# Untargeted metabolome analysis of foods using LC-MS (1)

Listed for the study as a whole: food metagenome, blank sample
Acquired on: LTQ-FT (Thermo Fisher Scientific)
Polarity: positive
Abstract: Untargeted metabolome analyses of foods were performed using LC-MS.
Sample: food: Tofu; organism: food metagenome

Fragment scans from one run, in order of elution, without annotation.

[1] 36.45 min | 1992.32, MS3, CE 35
strong (>30%): 1988.6096 1963.0256 1956.9973 1904.4009 1866.5728
medium (5-30%): 1979.2666 1959.7620 1946.2019 1902.1147 1881.2400

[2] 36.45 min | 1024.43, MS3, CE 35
strong (>30%): 1012.0388 962.7423
medium (5-30%): 1012.6567 1009.2231 1006.5326 1003.0793 997.2729 994.9919 956.8140 923.9240

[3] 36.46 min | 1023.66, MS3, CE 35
strong (>30%): 1012.3276 1008.8099 1000.9221 986.1866 984.8799 981.2264 979.8210 966.7996 961.7374 928.6621

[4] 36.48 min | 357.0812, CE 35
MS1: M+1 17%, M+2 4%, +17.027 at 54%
strong (>30%): 348.0564 339.0077 338.3281 236.2122 180.8793 147.0481 136.9459
medium (5-30%): 341.0518 329.0479 119.1099

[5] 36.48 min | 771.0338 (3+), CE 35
strong (>30%): 1037.5557 978.8238 910.7327 909.9578 874.5246 819.8983 719.5877 653.0003 652.0394 638.0091

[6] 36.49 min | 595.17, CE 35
strong (>30%): 433.0363 271.0902
weak (<5%): 577.1978

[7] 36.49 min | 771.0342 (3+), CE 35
strong (>30%): 1999.8713 1037.5935 978.7667 910.2177 875.5554 874.5089 755.9902 719.5901 653.0554 638.0681

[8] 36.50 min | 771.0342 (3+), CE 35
strong (>30%): 1037.6008 984.3748 978.7432 910.2219 875.6175 874.4901 727.1105 719.9736 719.3422 638.0956

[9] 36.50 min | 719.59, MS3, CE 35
strong (>30%): 705.3240 638.1387
medium (5-30%): 709.3781 706.1567 702.1378 696.4887 653.8896 574.5459 516.8500 266.6289

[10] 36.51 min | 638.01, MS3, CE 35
strong (>30%): 624.1423 602.2682 582.3839 573.8746 560.0746 542.5429 520.5942 517.0410 491.3031 474.2123

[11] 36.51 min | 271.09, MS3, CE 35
strong (>30%): 253.0842 243.2489 215.1211 152.9728
medium (5-30%): 225.0829 181.0930 165.1505 159.0358 148.8770 144.9570

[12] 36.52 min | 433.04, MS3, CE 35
strong (>30%): 271.0647

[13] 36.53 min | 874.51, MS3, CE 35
strong (>30%): 759.6076
medium (5-30%): 857.4835 856.3433 787.2327 742.5512 741.1901 530.4792 508.4930 485.2802
weak (<5%): 787.9258

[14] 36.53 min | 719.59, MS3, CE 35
strong (>30%): 710.5886 705.5940 638.5543 637.8239
medium (5-30%): 663.4979 657.6061 654.3043 598.3936 582.7353 491.2689

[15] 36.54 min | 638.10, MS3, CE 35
strong (>30%): 629.8065 624.1767 602.4069 560.8992 516.9433 491.2394
medium (5-30%): 582.1578 494.4881 492.4829 351.1569

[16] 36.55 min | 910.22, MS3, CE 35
strong (>30%): 764.5795
medium (5-30%): 892.7973 874.6973 852.6041 843.9489 765.4693 738.5540 698.6492 654.2599 652.0939

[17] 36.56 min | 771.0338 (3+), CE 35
strong (>30%): 1929.0924 1037.7225 978.8965 910.0150 875.5587 874.5131 819.7659 719.6345 690.9141 638.1071

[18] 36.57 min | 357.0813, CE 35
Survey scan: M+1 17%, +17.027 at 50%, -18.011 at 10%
strong (>30%): 348.7565 339.2869 335.8797 311.2914 310.2831 146.9632
medium (5-30%): 347.7264 342.2353 212.2334 136.9312

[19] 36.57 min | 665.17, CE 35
strong (>30%): 503.2435 255.0879
medium (5-30%): 417.1325
weak (<5%): 647.1920 621.3468 579.0519

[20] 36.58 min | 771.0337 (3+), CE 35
strong (>30%): 1996.7611 1994.4161 1971.4558 1967.1866 1912.4602 978.8057 910.1495 874.4896 719.5733 638.0483

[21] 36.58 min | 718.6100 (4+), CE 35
strong (>30%): 906.2251
medium (5-30%): 1981.9495 1979.5012 906.9308 900.2603 863.5361 820.2401 744.4568 680.2238 675.6796

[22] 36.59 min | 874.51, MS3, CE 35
strong (>30%): 759.4618 742.6132
medium (5-30%): 857.6141 741.4326 681.5959 664.3381 610.8596 549.6069 530.2862 367.3225

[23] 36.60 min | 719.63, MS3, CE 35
strong (>30%): 705.5096 698.0794 638.6333 637.9380
medium (5-30%): 710.7509 702.2547 697.2404 630.5063 624.1990 582.7064

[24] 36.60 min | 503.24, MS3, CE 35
strong (>30%): 255.0529
medium (5-30%): 485.1896 417.1575
weak (<5%): 459.0126

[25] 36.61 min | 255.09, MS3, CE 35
strong (>30%): 237.1034 227.0062 199.1180 136.9299
medium (5-30%): 171.0578 169.2276 155.0352 148.9458 128.8804
weak (<5%): 209.1328

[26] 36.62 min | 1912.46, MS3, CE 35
strong (>30%): 1871.7812 1792.6992 1771.7439 817.1700 522.0253
medium (5-30%): 1896.6118 1876.0249 1870.5042 1761.9216 1750.9553

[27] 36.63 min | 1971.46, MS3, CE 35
strong (>30%): 1966.1877 1943.5217
medium (5-30%): 1964.4197 1961.4766 1951.9019 1911.6824 1898.3796 1894.6504 1822.5276
weak (<5%): 1925.5496

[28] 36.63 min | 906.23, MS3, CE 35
strong (>30%): 894.5709 893.9030 758.7258 703.6575
medium (5-30%): 889.0070 883.1205 836.3778 820.2680 781.8577 768.0884

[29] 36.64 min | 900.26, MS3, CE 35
strong (>30%): 814.4871 655.0768
medium (5-30%): 879.9308 877.1353 850.4415 802.0397 736.4618 721.3740 681.0201 587.9879

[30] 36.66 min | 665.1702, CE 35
strong (>30%): 503.2511 255.0534
medium (5-30%): 417.1939
weak (<5%): 647.1605 579.1364 459.1443

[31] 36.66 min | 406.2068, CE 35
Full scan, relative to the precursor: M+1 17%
strong (>30%): 209.0888
medium (5-30%): 227.1928
weak (<5%): 388.8552 387.8803 360.1748 190.9819 131.1423

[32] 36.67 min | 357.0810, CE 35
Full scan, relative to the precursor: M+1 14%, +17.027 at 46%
strong (>30%): 339.1746 338.2473 310.2645 146.9377
medium (5-30%): 346.1169 336.2842 323.6808 311.2284 286.2328 228.9982

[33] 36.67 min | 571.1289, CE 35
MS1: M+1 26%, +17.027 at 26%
strong (>30%): 539.8768 538.1501 537.0911 480.3827 475.1629 394.9988
medium (5-30%): 563.2034 553.1734 373.0160 365.4462

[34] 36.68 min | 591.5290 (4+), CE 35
strong (>30%): 732.0255 726.1579
medium (5-30%): 1993.1145 822.7599 708.0486 695.4873 693.9053 688.8763 555.1241 521.1861

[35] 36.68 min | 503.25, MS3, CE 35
strong (>30%): 255.1312
medium (5-30%): 485.0897 417.1776
weak (<5%): 459.1260

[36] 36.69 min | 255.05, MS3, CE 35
strong (>30%): 226.9962 199.1250 136.8893
medium (5-30%): 209.1662 165.1579 157.1052 133.1562 119.1694
weak (<5%): 181.1001

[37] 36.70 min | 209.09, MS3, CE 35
strong (>30%): 191.0497 131.0684
medium (5-30%): 173.0456 165.0863 163.1444 152.8775 149.0042 146.9532 145.1635 120.9945

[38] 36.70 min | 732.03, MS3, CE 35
strong (>30%): 689.0096
medium (5-30%): 719.7358 702.2795 693.7820 683.9421 683.1758 650.7576 607.1537 601.9164
weak (<5%): 656.0933

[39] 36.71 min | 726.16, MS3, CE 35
strong (>30%): 683.1240 677.4209
medium (5-30%): 696.6395 690.9302 685.9369 441.3411 355.5779 283.1818
weak (<5%): 684.1016 346.4157

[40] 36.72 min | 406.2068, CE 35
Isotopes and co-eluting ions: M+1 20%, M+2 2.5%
strong (>30%): 209.0690
medium (5-30%): 388.2525 227.1003
weak (<5%): 389.0244 360.1981 190.9726 131.0329

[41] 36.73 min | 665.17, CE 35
strong (>30%): 503.1697 255.0940
medium (5-30%): 637.3049 604.3241 417.2126
weak (<5%): 647.1210 579.1258 565.6415 564.5715 459.1147

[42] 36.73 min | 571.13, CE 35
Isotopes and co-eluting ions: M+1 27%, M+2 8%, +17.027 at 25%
strong (>30%): 538.2155 537.0551 480.4805
medium (5-30%): 562.8198 541.0489 539.5627 535.2746 475.4682 395.1660 307.8593

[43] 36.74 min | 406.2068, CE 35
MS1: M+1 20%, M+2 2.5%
strong (>30%): 389.2813 228.1563 209.9254 209.1569
medium (5-30%): 398.1816 385.8643 346.6836 310.8084 276.2343 227.1632

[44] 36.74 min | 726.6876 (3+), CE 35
strong (>30%): 1997.1151 912.2937 904.5052 843.5897 741.5184 698.1147 656.6901 646.4300 638.0858 608.5938

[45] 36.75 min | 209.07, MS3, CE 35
strong (>30%): 191.0961 130.9562
medium (5-30%): 176.9849 165.0558 163.0936 148.9861 146.9546 145.0739 120.8343
weak (<5%): 173.1149

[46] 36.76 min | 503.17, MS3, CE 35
strong (>30%): 255.1380
medium (5-30%): 485.2228 417.2186

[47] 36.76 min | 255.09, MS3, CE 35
strong (>30%): 227.1308 213.0068 199.1452 136.9644
medium (5-30%): 211.3933 155.0080 132.8963

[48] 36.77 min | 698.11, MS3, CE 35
strong (>30%): 654.5845 592.4788 585.4991
medium (5-30%): 689.5566 680.8334 672.4763 655.4612 578.3624 531.5622 468.0760

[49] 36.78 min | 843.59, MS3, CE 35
strong (>30%): 698.2957
medium (5-30%): 835.8372 786.6869 741.6818 738.2458 724.4875 689.1444 680.5671 655.2068 654.4297

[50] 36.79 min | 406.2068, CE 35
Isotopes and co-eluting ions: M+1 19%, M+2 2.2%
strong (>30%): 227.0410 209.1017
weak (<5%): 371.1171 370.2982 191.1957 131.0698

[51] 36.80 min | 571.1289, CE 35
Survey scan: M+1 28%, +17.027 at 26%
strong (>30%): 563.0368 553.1410 539.8162 537.7033 536.8876 475.4592
medium (5-30%): 480.9586 395.1374 373.0179 181.1117

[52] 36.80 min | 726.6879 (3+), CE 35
strong (>30%): 1997.0706 843.7168 698.0920
medium (5-30%): 1996.2448 912.2185 904.5430 656.5001 646.4127 637.8796 608.5693

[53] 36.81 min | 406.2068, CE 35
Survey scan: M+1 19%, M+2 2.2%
strong (>30%): 389.3630 210.0882 209.0735
medium (5-30%): 398.3384 390.1177 370.2636 323.2703 310.8906 228.2112 192.1625

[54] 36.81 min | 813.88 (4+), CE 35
strong (>30%): 1959.8651 1953.4192 1052.5465 1047.7183 1023.9185
medium (5-30%): 1998.4420 1972.5123 1028.3771 1024.6602 768.3663

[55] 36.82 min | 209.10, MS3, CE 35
strong (>30%): 191.0393 131.0937
medium (5-30%): 165.1513 148.9818 146.8291 145.1719 135.0671 120.9792
weak (<5%): 181.1636 125.0045

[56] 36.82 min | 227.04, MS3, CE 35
strong (>30%): 209.1070
medium (5-30%): 191.0975 167.1558

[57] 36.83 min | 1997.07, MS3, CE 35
strong (>30%): 1990.7607 1981.4600 1968.1238 1920.5503 1906.4661 1866.4563
medium (5-30%): 1993.3630 1921.8340 1909.5635 1889.2908

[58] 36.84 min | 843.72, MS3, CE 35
strong (>30%): 698.1405
medium (5-30%): 741.5667 738.1973 723.8344 656.5280 654.6111 648.4272
weak (<5%): 825.9053 728.1884 398.6996

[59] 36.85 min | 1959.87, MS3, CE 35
strong (>30%): 1937.6873 1926.3269 1920.3679 1919.3091 1883.6887
medium (5-30%): 1905.7766 1902.6406 1894.9736 1849.2754 935.7729

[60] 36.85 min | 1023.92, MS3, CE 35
strong (>30%): 999.5397 991.4603 985.5387 980.4841 966.3287 937.5739 933.7522 904.0276 860.6298 820.4829

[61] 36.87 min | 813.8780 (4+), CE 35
strong (>30%): 1052.3401 1023.9932
medium (5-30%): 1047.6580 1036.7213 1028.7144 990.3139 971.1931 802.9148 789.5990 768.1888

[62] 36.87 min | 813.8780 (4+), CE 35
strong (>30%): 1991.9528 1024.2716 1023.5541
medium (5-30%): 1974.9083 1961.1783 1052.0656 1029.1541 1028.4937 990.2858 785.8845

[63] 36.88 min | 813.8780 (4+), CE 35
strong (>30%): 1052.4709 1047.9032 1024.5453 1023.7974
medium (5-30%): 1936.8414 1042.7468 1028.4745 1017.9818 990.1662 789.6407

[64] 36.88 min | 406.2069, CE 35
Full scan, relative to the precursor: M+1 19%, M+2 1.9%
strong (>30%): 389.1060 228.1635 210.0781 209.0511
medium (5-30%): 389.7969 371.2996 278.0007
weak (<5%): 379.1799 372.0969 274.2055

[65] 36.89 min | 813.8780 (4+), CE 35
strong (>30%): 1024.8588 1023.8933
medium (5-30%): 1995.2804 1988.7843 1052.5701 1028.7021 990.0730 971.3174 789.5936 768.3401

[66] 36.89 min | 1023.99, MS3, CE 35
strong (>30%): 1012.2666 1006.7346 1003.8483 990.5640 981.5919 964.1257 962.2405 954.3273 942.6538 904.1230

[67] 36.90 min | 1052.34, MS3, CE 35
strong (>30%): 1007.0834 999.3363 994.8398 971.7166 965.9341 962.6787 956.3929 909.6184
medium (5-30%): 1001.4792 991.2225

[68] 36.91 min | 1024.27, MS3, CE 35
strong (>30%): 1012.3911 1009.1996 1006.4752 991.7891 990.7263 985.2975 969.8655 968.0044 961.5798 956.2610

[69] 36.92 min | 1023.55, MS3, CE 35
strong (>30%): 1008.2063 990.8301 989.0701 979.5454 961.7476 955.7843 950.2334 913.1223 911.8883 898.7495

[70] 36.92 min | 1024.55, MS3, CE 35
strong (>30%): 990.9237 985.2821 975.9124 966.7562 963.0266 962.1987 934.0824 928.2317 905.6282 885.9512

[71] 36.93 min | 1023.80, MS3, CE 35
strong (>30%): 1009.3276 1008.2603 1006.7449 1000.5166 998.7124 961.7690 956.4646 923.4764 899.7520 883.7690

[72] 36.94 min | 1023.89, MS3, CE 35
strong (>30%): 994.6040 990.8872 980.9531 961.7649 931.7380 928.9681 909.5607 905.3645 903.8311 528.4888

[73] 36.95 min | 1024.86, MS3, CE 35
strong (>30%): 1012.3259 985.3334 962.7373 944.3130 937.4624 934.8481 919.2335 886.2920 827.6185 596.4425

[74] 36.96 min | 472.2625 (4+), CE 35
strong (>30%): 521.0297
medium (5-30%): 559.3981 423.9883 410.0002 347.6651
weak (<5%): 846.4821 591.6773 570.4357 444.1816 415.1253

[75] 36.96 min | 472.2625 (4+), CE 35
strong (>30%): 521.0620
medium (5-30%): 521.9433 444.0562 423.9500 415.1817 409.9723 347.7201
weak (<5%): 846.4681 570.4770 559.3926

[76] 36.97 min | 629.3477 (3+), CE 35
strong (>30%): 764.8115 700.7285 521.0541
medium (5-30%): 1040.8367 847.5093 846.4858 570.5760 559.3546 521.8521 341.2108

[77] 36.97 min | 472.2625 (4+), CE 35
strong (>30%): 521.0621
medium (5-30%): 1851.4642 570.6179 522.0380 444.1456 423.9974 415.1259 410.0135 347.7851
weak (<5%): 846.5127

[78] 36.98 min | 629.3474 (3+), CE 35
strong (>30%): 700.5886 521.0406
medium (5-30%): 943.5794 846.4999 764.7599 617.6735 591.6653 570.4753 559.2446 341.2197

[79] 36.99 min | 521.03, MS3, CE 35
strong (>30%): 485.4839 472.5490
medium (5-30%): 512.1037 486.4280 476.4580 463.6655 452.3340 423.9780 415.1716
weak (<5%): 468.0548

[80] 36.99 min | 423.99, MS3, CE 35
strong (>30%): 415.1594 409.9104
medium (5-30%): 415.8785 401.2971 374.2071
weak (<5%): 401.9297 392.5974 385.7408 366.9754 359.1386

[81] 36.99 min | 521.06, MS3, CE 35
strong (>30%): 472.5088
medium (5-30%): 512.0927 485.4693 476.2912 467.6183 455.0043 415.4575 414.8406
weak (<5%): 473.4214 423.9449

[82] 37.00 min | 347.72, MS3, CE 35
strong (>30%): 341.7829 323.8659 295.2539
medium (5-30%): 330.3538 324.7500 315.2844 295.8946 286.4406 277.7119 259.7881

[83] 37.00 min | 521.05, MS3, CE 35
strong (>30%): 485.4030 472.6296
medium (5-30%): 512.1783 477.3242 476.3431 473.5225 436.8362 423.8894 415.0877 405.9131

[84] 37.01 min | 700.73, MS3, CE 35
strong (>30%): 521.0541
medium (5-30%): 570.4195 473.0154
weak (<5%): 522.1334 358.2427 261.2014

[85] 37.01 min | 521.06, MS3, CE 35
strong (>30%): 472.4890
medium (5-30%): 512.9765 512.1579 485.5651 476.5859 473.5143 464.2391 424.0266 415.1656 405.9705

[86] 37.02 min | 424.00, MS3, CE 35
strong (>30%): 415.0623 410.0129
medium (5-30%): 415.9375 401.9167 401.3137 367.0604
weak (<5%): 405.7974 373.4133 359.3138 261.1423

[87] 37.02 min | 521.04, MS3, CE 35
strong (>30%): 485.5836 472.3734
medium (5-30%): 512.6071 511.9118 477.4908 476.5242 473.0560 467.4747 415.5842 414.8037

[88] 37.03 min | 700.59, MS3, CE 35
strong (>30%): 521.0179
weak (<5%): 656.2337 571.3455 570.3873 512.3790 485.6216 472.6288

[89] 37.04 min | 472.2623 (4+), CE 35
strong (>30%): 521.5859 520.9083 423.7895 347.7329
medium (5-30%): 570.5751 559.3314 444.0365 424.4701 415.3905 410.0252

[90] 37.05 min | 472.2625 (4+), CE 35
strong (>30%): 521.0068 347.7037
medium (5-30%): 846.5566 570.5204 443.9472 423.9249 415.1551 409.9734
weak (<5%): 730.3941 591.6241

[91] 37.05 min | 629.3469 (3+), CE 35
strong (>30%): 521.0082
medium (5-30%): 1040.7004 846.5688 765.2070 764.5220 701.0928 700.3740 617.8621 591.6399 341.2421

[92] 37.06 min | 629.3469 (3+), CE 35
strong (>30%): 521.0248
medium (5-30%): 1839.1809 847.5925 846.5201 764.8184 701.0837 700.4058 618.0366 571.1573 570.4169

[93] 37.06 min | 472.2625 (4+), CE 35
strong (>30%): 521.0476 347.7401
medium (5-30%): 521.9360 443.9293 424.4680 423.8204 415.2770 409.9255
weak (<5%): 1835.3666 570.5549

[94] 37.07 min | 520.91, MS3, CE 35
strong (>30%): 472.4660
medium (5-30%): 512.2454 485.5408 477.3694 476.5147 463.6357 454.9696 423.9061 415.1107
weak (<5%): 512.9687

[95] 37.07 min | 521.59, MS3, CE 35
strong (>30%): 485.4916 472.5222
medium (5-30%): 512.8903 512.0484 476.3398 473.4700 467.6547 455.0208 415.1180 406.2659

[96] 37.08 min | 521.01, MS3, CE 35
strong (>30%): 472.5463
medium (5-30%): 512.0927 486.0190 485.3412 476.6190 463.4559 452.1186 436.8127 423.8263 415.1252

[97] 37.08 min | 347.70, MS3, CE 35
strong (>30%): 341.6319 323.9964 295.2025
medium (5-30%): 335.7678 328.1625 315.2190 295.9220 277.8225 268.8207 247.1775

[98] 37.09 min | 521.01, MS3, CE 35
strong (>30%): 512.1501 485.5007 472.5211
medium (5-30%): 477.5202 476.3953 455.2205 415.4933 414.8279
weak (<5%): 467.7458 463.2399

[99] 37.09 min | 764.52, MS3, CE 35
strong (>30%): 755.8736 700.4203 521.1489 488.3568
medium (5-30%): 743.9322 729.7666 626.9885 470.5536 389.4671 360.2001

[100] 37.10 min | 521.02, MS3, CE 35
strong (>30%): 472.4952
medium (5-30%): 512.1957 485.5008 476.5100 467.4152 423.8253 415.0551
weak (<5%): 463.7682 452.4073 437.7174
